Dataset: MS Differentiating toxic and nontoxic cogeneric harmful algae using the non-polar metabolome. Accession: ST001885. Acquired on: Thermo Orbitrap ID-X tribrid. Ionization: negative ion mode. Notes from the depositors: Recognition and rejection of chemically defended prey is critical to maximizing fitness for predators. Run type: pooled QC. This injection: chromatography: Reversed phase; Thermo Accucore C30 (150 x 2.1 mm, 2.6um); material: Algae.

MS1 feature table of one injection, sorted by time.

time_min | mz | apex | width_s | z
4.40 | 764.511 | 1.4e5 | 5 | 1
4.40 | 713.492 | 1.4e5 | 7 | -
4.40 | 719.452 | 1.3e5 | 4 | -
4.40 | 1347.958 | 1.3e5 | 4 | -
4.41 | 740.547 | 6.2e5 | 5 | 1
4.41 | 705.531 | 2.4e5 | 4 | 1
4.42 | 660.501 | 6.1e5 | 5 | 1
4.42 | 1348.962 | 1.9e5 | 3 | -
4.42 | 659.475 | 1.5e5 | 4 | -
4.42 | 223.029 | 1.5e5 | 7 | -
4.42 | 728.547 | 1.3e5 | 4 | -
4.42 | 165.041 | 1.2e5 | 8 | -
4.42 | 650.468 | 7.1e5 | 4 | 1
4.42 | 772.522 | 2.8e5 | 4 | -
4.42 | 1099.664 | 2.0e5 | 4 | 1
4.42 | 1028.569 | 2.0e5 | 4 | -
4.42 | 1354.999 | 1.8e5 | 4 | 1
4.42 | 607.458 | 1.4e5 | 4 | -
4.43 | 1185.994 | 4.5e5 | 4 | 1
4.43 | 701.480 | 1.8e5 | 3 | -
4.43 | 1118.934 | 1.8e5 | 5 | 1
4.43 | 173.435 | 1.8e5 | 6 | -
4.43 | 659.505 | 1.4e5 | 5 | 1
4.43 | 367.264 | 1.2e5 | 4 | -
4.43 | 1460.027 | 1.1e5 | 4 | -
4.43 | 770.480 | 1.1e5 | 2 | -
4.44 | 589.495 | 2.4e5 | 6 | 1
4.44 | 815.506 | 2.1e5 | 6 | 1
4.44 | 479.448 | 1.7e5 | 8 | -
4.45 | 640.515 | 7.7e5 | 3 | 1
4.45 | 915.546 | 3.1e5 | 4 | 1
4.45 | 1286.032 | 2.2e5 | 5 | 1
4.45 | 552.465 | 2.1e5 | 5 | 1
4.45 | 997.519 | 1.9e5 | 4 | 1
4.45 | 1007.612 | 1.8e5 | 11 | -
4.45 | 1325.309 | 1.6e5 | 3 | -
4.45 | 642.490 | 1.5e5 | 8 | 1
4.45 | 909.510 | 1.5e5 | 4 | -
4.45 | 707.619 | 1.3e5 | 9 | -
4.45 | 755.531 | 1.2e5 | 6 | -
4.45 | 724.402 | 1.1e5 | 4 | -
4.46 | 677.547 | 3.1e5 | 6 | 1
4.46 | 746.488 | 2.7e5 | 7 | 1
4.46 | 1487.047 | 1.6e5 | 3 | -
4.46 | 749.666 | 1.3e5 | 7 | -
4.47 | 1337.026 | 7.5e5 | 4 | 1
4.47 | 1213.985 | 5.2e5 | 3 | 1
4.47 | 689.511 | 2.6e5 | 7 | -
4.47 | 1043.561 | 2.2e5 | 8 | -
4.47 | 706.436 | 1.8e5 | 3 | -
4.47 | 1039.596 | 1.7e5 | 5 | -
4.47 | 689.547 | 1.7e5 | 6 | -
4.47 | 1371.028 | 1.6e5 | 3 | -
4.47 | 1576.094 | 1.2e5 | 3 | 1
4.48 | 837.529 | 4.3e5 | 3 | 1
4.48 | 1125.680 | 4.2e5 | 4 | 1
4.48 | 847.444 | 3.3e5 | 3 | -
4.48 | 170.833 | 2.5e5 | 2 | -
4.48 | 594.554 | 2.5e5 | 9 | -
4.48 | 688.425 | 2.5e5 | 3 | 1
4.48 | 1074.780 | 2.1e5 | 2 | -
4.48 | 668.426 | 2.0e5 | 2 | -
4.48 | 1548.075 | 1.9e5 | 2 | 1
4.48 | 1008.616 | 1.8e5 | 6 | -
4.48 | 793.514 | 1.7e5 | 3 | -
4.48 | 864.548 | 1.4e5 | 2 | -
4.48 | 172.830 | 1.4e5 | 2 | -
4.48 | 902.567 | 1.3e5 | 4 | -
4.49 | 439.252 | 7.1e5 | 3 | 1
4.49 | 841.521 | 5.9e5 | 4 | 1
4.49 | 485.274 | 4.0e5 | 2 | -
4.49 | 769.547 | 2.6e5 | 5 | 1
4.49 | 903.636 | 2.1e5 | 3 | -
4.49 | 670.424 | 2.0e5 | 2 | -
4.49 | 765.483 | 1.6e5 | 4 | -
4.49 | 863.546 | 1.5e5 | 2 | -
4.49 | 968.638 | 1.5e5 | 4 | -
4.49 | 1103.729 | 1.4e5 | 2 | -
4.49 | 863.533 | 1.3e5 | 6 | -
4.49 | 997.628 | 1.2e5 | 4 | -
4.49 | 635.561 | 1.1e5 | 6 | -
4.50 | 963.586 | 5.2e5 | 3 | 1
4.50 | 1080.634 | 3.2e5 | 3 | 1
4.50 | 735.651 | 2.1e5 | 8 | -
4.50 | 1017.650 | 1.6e5 | 4 | 1
4.50 | 777.661 | 1.6e5 | 4 | -
4.50 | 799.530 | 1.5e5 | 3 | -
4.50 | 967.634 | 1.5e5 | 5 | -
4.50 | 621.429 | 1.4e5 | 3 | -
4.50 | 991.581 | 1.4e5 | 4 | 1
4.50 | 841.578 | 1.3e5 | 3 | -
4.50 | 731.522 | 1.3e5 | 7 | 1
4.51 | 647.444 | 7.2e5 | 3 | 1
4.51 | 703.563 | 5.2e5 | 4 | 1
4.51 | 590.506 | 3.4e5 | 3 | -
4.51 | 649.614 | 2.8e5 | 6 | 1
4.51 | 1027.566 | 2.8e5 | 4 | -
4.51 | 691.563 | 2.7e5 | 4 | 1
4.51 | 505.351 | 2.2e5 | 3 | 1
4.51 | 705.531 | 1.9e5 | 4 | 1
4.51 | 523.360 | 1.6e5 | 4 | -
4.51 | 791.677 | 1.5e5 | 12 | -
4.51 | 917.618 | 1.4e5 | 4 | -
4.51 | 991.634 | 1.4e5 | 7 | 1
4.51 | 846.535 | 1.3e5 | 4 | -
4.51 | 744.519 | 1.3e5 | 4 | -
4.51 | 928.835 | 1.1e5 | 4 | 1
4.52 | 739.516 | 6.3e5 | 4 | 1
4.52 | 586.505 | 3.8e5 | 4 | 1
4.52 | 1155.987 | 3.2e5 | 3 | 1
4.52 | 771.451 | 2.7e5 | 3 | 1
4.52 | 159.975 | 2.1e5 | 5 | -
4.52 | 1393.997 | 1.8e5 | 2 | -
4.52 | 537.490 | 1.1e5 | 17 | -
4.53 | 940.614 | 4.7e5 | 6 | -
4.53 | 704.547 | 3.6e5 | 4 | -
4.53 | 1269.949 | 2.7e5 | 3 | 1
4.53 | 523.474 | 2.0e5 | 3 | 1
4.53 | 736.654 | 1.8e5 | 3 | -
4.53 | 679.432 | 1.4e5 | 4 | -
4.53 | 293.176 | 4.6e5 | 9 | 1
4.53 | 631.458 | 2.9e5 | 4 | 1
4.53 | 173.435 | 2.5e5 | 9 | -
4.53 | 1178.955 | 1.8e5 | 4 | 1
4.53 | 1485.103 | 1.8e5 | 4 | 1
4.53 | 521.470 | 1.1e5 | 4 | -
4.54 | 675.465 | 7.0e5 | 6 | 1
4.54 | 875.553 | 6.4e5 | 4 | 1
4.54 | 971.554 | 6.3e5 | 6 | 1
4.54 | 703.487 | 5.5e5 | 6 | -
4.54 | 1029.597 | 2.8e5 | 5 | 1
4.54 | 997.519 | 1.7e5 | 4 | -
4.54 | 717.579 | 1.7e5 | 4 | 1
4.54 | 1092.243 | 1.7e5 | 5 | 1
4.54 | 674.467 | 1.6e5 | 7 | -
4.54 | 1385.071 | 1.6e5 | 5 | 1
4.54 | 1272.931 | 1.1e5 | 3 | -
4.54 | 1600.222 | 1.1e5 | 2 | 1
4.54 | 803.197 | 1.1e5 | 4 | -
4.55 | 387.097 | 6.1e5 | 5 | 1
4.55 | 240.060 | 4.9e5 | 4 | -
4.55 | 840.582 | 4.0e5 | 5 | 1
4.55 | 941.617 | 3.0e5 | 6 | -
4.55 | 862.597 | 1.5e5 | 7 | 1
4.55 | 877.216 | 1.3e5 | 3 | 1
4.55 | 815.514 | 1.2e5 | 4 | 1
4.55 | 705.550 | 1.2e5 | 6 | -
4.56 | 844.595 | 5.7e5 | 2 | 1
4.56 | 1089.245 | 1.7e5 | 5 | -
4.56 | 388.097 | 1.2e5 | 4 | -
4.57 | 713.532 | 3.3e5 | 5 | 1
4.57 | 314.078 | 2.8e5 | 4 | -
4.57 | 224.028 | 2.3e5 | 5 | -
4.57 | 1297.942 | 2.1e5 | 5 | 1
4.57 | 1090.245 | 2.0e5 | 5 | 1
4.57 | 166.040 | 1.7e5 | 4 | -
4.57 | 555.441 | 1.6e5 | 10 | -
4.57 | 495.479 | 1.3e5 | 9 | -
4.58 | 1167.260 | 3.8e5 | 5 | 1
4.58 | 788.545 | 2.8e5 | 5 | 1
4.58 | 647.500 | 2.1e5 | 6 | 1
4.58 | 953.652 | 1.8e5 | 7 | -
4.58 | 691.624 | 1.7e5 | 14 | -
4.58 | 225.025 | 1.6e5 | 4 | -
4.58 | 1323.942 | 1.4e5 | 3 | -
4.58 | 1213.250 | 1.4e5 | 7 | -
4.59 | 681.542 | 3.3e5 | 4 | 1
4.59 | 173.436 | 1.3e5 | 4 | -
4.60 | 800.590 | 6.3e5 | 4 | 1
4.60 | 818.555 | 1.2e5 | 3 | -
4.60 | 965.493 | 1.1e5 | 3 | 1
4.61 | 763.514 | 7.2e5 | 4 | 1
4.61 | 576.499 | 2.0e5 | 4 | 1
4.61 | 549.490 | 2.0e5 | 8 | 1
4.61 | 1502.087 | 1.7e5 | 3 | 1
4.61 | 909.517 | 1.3e5 | 6 | 1
4.62 | 299.099 | 4.1e5 | 46 | -
4.62 | 887.520 | 3.3e5 | 4 | 1
4.62 | 736.483 | 2.7e5 | 4 | -
4.62 | 1132.627 | 2.3e5 | 5 | 1
4.62 | 774.573 | 1.9e5 | 4 | 1
4.62 | 592.494 | 1.3e5 | 3 | -
4.62 | 780.599 | 1.1e5 | 4 | -
4.63 | 707.558 | 4.5e5 | 8 | 1
4.63 | 727.496 | 3.6e5 | 5 | 1
4.63 | 798.610 | 3.3e5 | 5 | 1
4.63 | 690.493 | 2.3e5 | 5 | 1
4.63 | 612.476 | 2.1e5 | 4 | 1
4.63 | 843.536 | 1.8e5 | 5 | -
4.63 | 830.564 | 1.3e5 | 4 | 1
4.64 | 842.556 | 2.3e5 | 4 | -
4.64 | 742.563 | 1.8e5 | 5 | 1
4.64 | 783.521 | 1.2e5 | 5 | 1
4.64 | 769.468 | 1.2e5 | 7 | 1
4.64 | 807.483 | 1.1e5 | 4 | -
4.65 | 665.609 | 2.3e5 | 8 | 1
4.65 | 901.566 | 1.2e5 | 5 | 1
4.65 | 703.496 | 3.0e5 | 4 | 1
4.65 | 844.571 | 2.5e5 | 5 | 1
4.65 | 759.521 | 2.0e5 | 5 | 1
